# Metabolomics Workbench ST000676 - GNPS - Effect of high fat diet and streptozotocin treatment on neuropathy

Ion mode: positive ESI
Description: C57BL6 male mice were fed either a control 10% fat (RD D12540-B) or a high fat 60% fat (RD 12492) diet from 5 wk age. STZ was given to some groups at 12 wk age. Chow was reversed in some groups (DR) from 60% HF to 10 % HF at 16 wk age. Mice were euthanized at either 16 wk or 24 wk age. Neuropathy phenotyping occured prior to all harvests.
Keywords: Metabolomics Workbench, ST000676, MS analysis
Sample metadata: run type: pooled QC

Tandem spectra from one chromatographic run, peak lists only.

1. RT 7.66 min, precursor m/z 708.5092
- Very strong: 708.5131
- Strong: 663.4485
- Medium: 607.3919 / 551.3295 / 495.2637
- Weak: 439.2101 / 667.2217 / 661.3403 / 706.2405 / 383.1583

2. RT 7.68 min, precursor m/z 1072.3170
- Very strong: 1072.3051
- Strong: 371.1018 / 355.0765
- Medium: 429.0890 / 445.1140 / 1037.2401 / 1037.2788
- Weak: 445.1407 / 371.1289 / 326.9630

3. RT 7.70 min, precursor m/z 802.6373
- Very strong: 802.6425
- Strong: 784.6572
- Medium: 605.5483 / 622.6034 / 640.6196 / 604.5939 / 341.3048 / 339.2891 / 184.0727 / 623.5566

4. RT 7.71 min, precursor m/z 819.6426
- Very strong: 819.6446
- Strong: 634.5851
- Medium: 802.6700 / 761.5875 / 784.6594 / 640.6272
- Weak: 622.6016 / 184.0726 / 640.6079 / 801.6552

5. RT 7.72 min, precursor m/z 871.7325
- Very strong: 813.6794
- Strong: 871.7312 / 686.6146
- Medium: 184.0727 / 808.6685
- Weak: 685.6208 / 687.6245 / 788.6060 / 826.6689 / 788.6370

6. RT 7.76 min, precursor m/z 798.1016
- Very strong: 779.6556
- Strong: 617.6017
- Medium: 262.2493 / 263.2550 / 657.5950 / 339.2875 / 599.5782
- Weak: 780.6642 / 798.1060 / 599.6015

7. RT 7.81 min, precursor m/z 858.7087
- Very strong: 858.7141
- Strong: 673.6147
- Weak: 782.6613 / 841.6989 / 659.5950 / 59.0616 / 184.0759 / 620.5984 / 814.6799 / 813.7093

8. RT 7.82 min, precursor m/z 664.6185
- Very strong: 646.6092
- Strong: 628.6010
- Medium: 664.6277 / 608.3884 / 496.2659 / 264.2674 / 552.3382 / 495.2767
- Weak: 495.2620 / 282.2858

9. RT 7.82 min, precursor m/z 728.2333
- Very strong: 339.2874
- Strong: 390.2807 / 390.2633
- Medium: 587.5536 / 308.2976
- Weak: 135.1154

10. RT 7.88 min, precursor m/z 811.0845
- Very strong: 792.6696 / 630.6174
- Strong: 264.2686 / 612.6077
- Medium: 648.6288 / 793.6730 / 282.2797 / 614.6231
- Weak: 600.6075 / 631.6240

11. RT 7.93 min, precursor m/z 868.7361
- Very strong: 868.7330
- Strong: 792.6711
- Medium: 630.6163 / 810.6774
- Weak: 264.2680 / 59.0629 / 612.6069 / 648.6274 / 865.9619 / 184.0730

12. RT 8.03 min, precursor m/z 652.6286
- Very strong: 634.6087
- Strong: 381.2997 / 547.4716 / 652.6302
- Medium: 264.2687 / 616.6012 / 379.2855 / 355.2836 / 575.5071 / 407.3113

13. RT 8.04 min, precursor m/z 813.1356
- Very strong: 650.6453 / 632.6322
- Strong: 794.6776
- Medium: 184.0738 / 651.6532 / 614.6175 / 633.6359 / 284.2960
- Weak: 262.2540 / 263.2563

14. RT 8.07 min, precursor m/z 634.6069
- Very strong: 634.6157
- Medium: 616.5990 / 264.2681 / 617.4269 / 252.2679
- Weak: 282.2814 / 604.6016 / 604.6333 / 604.5719

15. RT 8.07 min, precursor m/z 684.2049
- Very strong: 684.2018
- Medium: 429.0903 / 341.0193 / 355.0733
- Weak: 221.0844 / 281.0486 / 682.0450 / 400.9931 / 295.1057 / 207.0337

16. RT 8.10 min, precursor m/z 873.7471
- Very strong: 815.6995 / 688.6329
- Strong: 873.7551
- Medium: 184.0728 / 687.6269
- Weak: 689.6457 / 816.6606 / 624.6357 / 652.6369

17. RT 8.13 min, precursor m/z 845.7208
- Very strong: 828.6840
- Strong: 666.6368 / 184.0727 / 810.6823 / 648.6265 / 660.5977
- Medium: 630.6135 / 185.0764 / 787.6682 / 186.0778

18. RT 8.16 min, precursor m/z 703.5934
- Very strong: 184.0751 / 562.5145 / 339.2923 / 314.2716 / 365.2602 / 340.2980
- Strong: 364.2492 / 364.2705 / 59.0621 / 313.2706

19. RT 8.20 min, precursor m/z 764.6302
- Very strong: 491.3811 / 575.4946 / 184.0730
- Strong: 579.5699 / 575.5190
- Medium: 185.0765 / 706.5394 / 102.1289 / 186.0802 / 467.3690

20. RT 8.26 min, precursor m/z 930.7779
- Very strong: 930.7796
- Strong: 810.6796
- Medium: 648.6238 / 843.6534 / 630.6221 / 828.6713 / 811.6880 / 828.7192
- Weak: 842.6761 / 843.7009

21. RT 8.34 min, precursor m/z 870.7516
- Very strong: 870.7430
- Strong: 794.6862
- Medium: 632.6331 / 812.6967
- Weak: 184.0726 / 614.6211 / 59.0627 / 264.2679 / 650.6431 / 867.9661

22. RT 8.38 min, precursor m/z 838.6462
- Very strong: 820.7018
- Strong: 658.6486
- Medium: 264.2689 / 640.6376 / 779.6122 / 676.6605
- Weak: 655.6157 / 292.2997 / 642.6517 / 628.6413

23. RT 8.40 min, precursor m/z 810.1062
- Very strong: 792.6699 / 669.6134
- Strong: 419.3550 / 421.3629 / 630.6144 / 392.2849
- Medium: 648.6002 / 648.6409 / 792.6343 / 184.0705

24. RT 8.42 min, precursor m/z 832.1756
- Very strong: 669.6553 / 651.6445
- Strong: 184.0723
- Medium: 832.1664 / 668.6520 / 650.6389 / 670.6612 / 652.6481 / 633.6332 / 185.0752

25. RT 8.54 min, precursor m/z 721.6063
- Very strong: 721.6017
- Medium: 59.0630 / 580.5427
- Weak: 606.5372 / 661.4828 / 606.5657 / 184.0738 / 265.2461 / 284.2884

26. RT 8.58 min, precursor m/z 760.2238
- Very strong: 760.2188
- Medium: 184.0710 / 505.1035 / 281.0532
- Weak: 282.0482 / 283.0538 / 431.0872 / 415.0441 / 357.0656 / 355.0717

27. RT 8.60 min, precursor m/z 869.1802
- Very strong: 867.6586 / 845.6743 / 184.0728 / 869.1688 / 844.6719 / 866.6516
- Strong: 809.5873 / 685.5925 / 866.6837
- Medium: 663.6140

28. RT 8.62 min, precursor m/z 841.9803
- Very strong: 184.0726 / 679.6768
- Strong: 661.6656
- Medium: 782.6268 / 678.6743 / 660.6617 / 838.6817 / 837.6885 / 823.7139 / 839.6985

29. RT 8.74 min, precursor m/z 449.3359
- Very strong: 449.3349 / 59.0629
- Weak: 59.0831

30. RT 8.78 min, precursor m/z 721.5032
- Very strong: 721.5073 / 602.5233
- Strong: 422.3321 / 424.3480 / 421.3301 / 423.3466
- Medium: 601.5226 / 704.5931 / 606.5549
- Weak: 59.0634
